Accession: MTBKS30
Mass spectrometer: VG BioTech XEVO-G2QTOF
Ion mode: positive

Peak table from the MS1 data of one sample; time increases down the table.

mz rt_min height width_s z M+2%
625.270 5.60 4.1e2 1 1 -
529.201 5.61 5.8e2 1 - -
712.192 5.62 4.1e2 1 1 -
181.123 5.63 4.8e2 2 - -
656.200 5.63 4.2e2 2 - -
656.221 5.63 9.4e2 3 - -
620.295 5.63 5.0e2 1 - -
677.219 5.63 4.2e2 1 - -
620.286 5.64 4.3e2 2 - -
712.180 5.64 4.5e2 3 1 41
677.234 5.65 4.5e2 1 - -
158.961 5.65 1.1e3 6 - -
1289.484 5.65 7.3e2 1 - -
1290.165 5.65 7.1e2 1 1 -
588.260 5.65 7.9e2 2 - -
1290.508 5.65 5.5e2 3 1 -
188.200 5.65 5.1e2 2 - -
967.622 5.65 3.9e2 2 - -
1290.485 5.66 7.0e2 2 1 -
1290.832 5.66 5.0e2 2 - -
1290.187 5.66 7.6e2 1 - -
528.183 5.66 6.6e2 1 - -
1289.170 5.67 3.8e2 2 3 -
625.148 5.67 5.0e2 1 - -
511.192 5.67 1.1e3 1 - -
541.214 5.67 4.8e2 2 - -
463.176 5.68 5.6e2 1 - -
625.168 5.68 4.2e2 3 1 -
588.273 5.68 5.1e2 1 - -
557.211 5.68 3.9e2 1 - -
333.082 5.68 3.7e2 2 - -
529.194 5.68 7.1e2 1 - -
539.188 5.68 5.3e2 1 - -
110.020 5.68 4.6e2 3 - -
311.573 5.69 5.6e2 2 - -
1290.152 5.69 3.7e2 1 - -
557.202 5.69 5.8e2 2 - -
619.306 5.69 4.7e2 1 - -
492.170 5.69 6.8e2 1 - -
481.183 5.69 4.7e2 1 - -
112.018 5.69 4.6e2 1 - -
565.152 5.69 6.7e2 3 - -
674.237 5.69 6.7e2 1 - -
704.258 5.70 7.9e2 2 1 -
620.291 5.70 5.7e2 3 1 -
525.270 5.70 4.1e2 2 - -
463.172 5.70 8.8e2 2 - -
565.142 5.70 6.8e2 3 1 -
539.192 5.70 7.6e2 1 - -
455.277 5.70 6.4e2 2 - -
312.573 5.70 4.2e2 2 - -
300.652 5.70 7.8e2 3 - -
544.220 5.70 9.1e2 2 - -
279.648 5.70 7.8e2 4 2 -
333.087 5.70 5.2e2 2 - -
647.267 5.71 5.1e2 1 - -
619.316 5.71 5.7e2 3 - -
646.279 5.71 1.0e3 2 - -
621.168 5.71 4.6e2 3 - -
674.253 5.71 4.3e2 3 - -
639.328 5.71 4.3e2 2 - -
512.192 5.71 3.8e2 3 - -
620.318 5.71 3.7e2 1 - -
111.020 5.71 9.6e2 12 - -
704.246 5.71 4.2e2 3 - -
595.180 5.72 4.8e2 2 - -
491.184 5.72 8.6e2 2 - -
676.261 5.74 4.9e2 2 - -
395.330 5.74 5.5e2 4 - -
377.316 5.74 4.3e2 2 - -
643.386 5.74 4.2e2 2 - -
672.216 5.75 1.1e3 2 - -
503.209 5.75 4.1e2 3 - -
676.242 5.75 8.8e2 1 - -
528.185 5.75 4.1e2 1 - -
643.376 5.76 5.4e2 1 - -
395.337 5.76 4.9e2 3 - -
636.312 5.77 5.1e2 1 - -
692.221 5.77 4.7e2 3 - -
636.332 5.77 4.5e2 1 - -
547.199 5.77 4.2e2 1 - -
673.218 5.77 5.5e2 1 - -
431.222 5.79 5.2e2 2 1 -
527.201 5.79 4.8e2 2 - -
591.154 5.79 4.2e2 1 - -
639.186 5.80 4.1e2 1 1 -
745.135 5.80 3.7e2 1 1 -
747.137 5.81 5.9e2 1 1 -
1039.390 5.81 9.9e2 1 - -
1121.336 5.81 6.2e2 1 - -
459.161 5.81 5.8e2 1 - -
1141.357 5.81 4.8e2 1 - -
1040.384 5.81 7.0e2 1 - -
513.204 5.82 6.8e2 2 - -
749.127 5.82 4.7e2 4 - -
675.224 5.82 7.8e2 2 - -
509.172 5.82 4.4e2 1 - -
1141.367 5.82 4.6e2 1 - -
651.205 5.82 9.2e2 2 1 -
1121.330 5.82 7.1e2 1 - -
1040.421 5.82 5.4e2 2 1 -
690.211 5.83 4.1e2 2 - -
509.188 5.83 4.3e2 1 - -
1218.327 5.83 1.1e3 4 1 -
459.165 5.83 9.6e2 4 - -
630.277 5.84 6.6e2 3 - -
531.218 5.84 5.2e2 1 - -
552.224 5.84 4.3e2 1 - -
1122.367 5.84 4.5e2 1 - -
1219.305 5.84 4.4e2 1 - -
1141.360 5.84 6.1e2 1 - -
651.192 5.84 1.1e3 4 - -
630.268 5.84 7.8e2 2 1 -
465.189 5.84 4.0e2 2 - -
493.181 5.85 8.4e2 3 - -
674.215 5.85 6.1e2 1 - -
649.284 5.85 4.8e2 2 - -
648.289 5.85 8.3e2 2 1 -
1021.409 5.85 6.8e2 3 - -
747.141 5.85 7.1e2 1 - -
651.179 5.85 5.6e2 2 - -
513.211 5.85 8.4e2 1 - -
674.230 5.85 5.4e2 1 - -
591.162 5.85 4.5e2 1 - -
365.324 5.86 7.0e2 1 - -
915.459 5.86 4.1e2 1 - -
631.386 5.86 8.7e2 2 1 -
250.190 5.86 4.3e2 1 - -
493.186 5.86 7.6e2 2 1 -
591.150 5.86 6.3e2 2 - -
1022.372 5.86 4.8e2 1 - -
1040.375 5.86 4.7e2 1 - -
498.246 5.86 6.5e2 2 - -
493.195 5.86 5.5e2 1 - -
1121.382 5.86 8.2e2 1 - -
365.317 5.86 6.8e2 2 1 -
745.135 5.86 3.8e2 0 - -
648.279 5.87 5.7e2 1 - -
591.165 5.87 4.4e2 2 - -
527.190 5.87 4.0e2 2 - -
383.334 5.87 3.8e2 1 1 -
531.207 5.87 3.8e2 1 - -
631.398 5.88 5.1e2 1 - -
1023.391 5.88 4.2e2 1 - -
747.156 5.88 4.1e2 0 - -
497.233 5.88 1.2e3 1 - -
1219.335 5.88 4.4e2 2 - -
527.201 5.88 3.9e2 1 - -
539.212 5.89 8.3e2 3 1 -
493.197 5.89 4.3e2 1 - -
915.447 5.89 3.8e2 2 - -
1140.401 5.89 5.4e2 1 - -
1039.380 5.89 4.4e2 1 1 -
747.140 5.89 5.1e2 1 - -
1140.357 5.90 8.9e2 1 - -
1022.392 5.90 4.9e2 1 - -
543.272 5.90 4.1e2 1 - -
530.217 5.90 8.3e2 1 - -
563.190 5.90 7.7e2 1 - -
459.173 5.90 4.7e2 2 - -
634.300 5.90 4.4e2 1 - -
469.266 5.90 3.9e2 1 - -
591.152 5.90 3.8e2 2 - -
1298.386 5.90 7.7e2 2 1 -
493.186 5.90 3.9e2 1 - -
674.217 5.90 5.1e2 1 - -
1298.352 5.91 5.5e2 1 - -
1040.410 5.91 3.7e2 0 - -
509.183 5.91 9.2e2 2 - -
674.208 5.91 5.4e2 1 1 -
660.254 5.91 6.2e2 3 - -
513.206 5.91 5.7e2 2 - -
747.146 5.91 5.2e2 1 - -
528.189 5.91 4.1e2 1 - -
633.293 5.92 7.9e2 2 - -
530.211 5.92 4.1e2 2 - -
1139.399 5.93 4.0e2 1 1 -
633.298 5.93 5.8e2 1 - -
1299.385 5.93 4.0e2 1 - -
163.040 5.93 4.8e2 2 - -
485.217 5.93 5.9e2 1 - -
909.437 5.93 3.9e2 1 - -
1139.351 5.94 5.9e2 1 - -
612.178 5.94 3.8e2 1 - -
643.384 5.94 7.8e2 3 - -
612.158 5.94 3.9e2 1 - -
611.182 5.94 8.5e2 1 - -
891.441 5.94 4.0e2 2 1 -
909.452 5.95 4.4e2 2 - -
643.393 5.96 5.0e2 1 - -
564.202 5.96 1.1e3 2 - -
600.299 5.97 7.9e2 1 - -
747.127 5.97 4.1e2 1 - -
600.284 5.97 5.6e2 1 - -
747.147 5.97 3.7e2 1 - -
690.208 5.98 1.0e3 1 1 -
611.152 5.98 4.2e2 1 - -
565.193 5.98 4.1e2 1 - -
662.248 5.98 4.4e2 2 - -
662.269 5.98 6.4e2 2 1 -
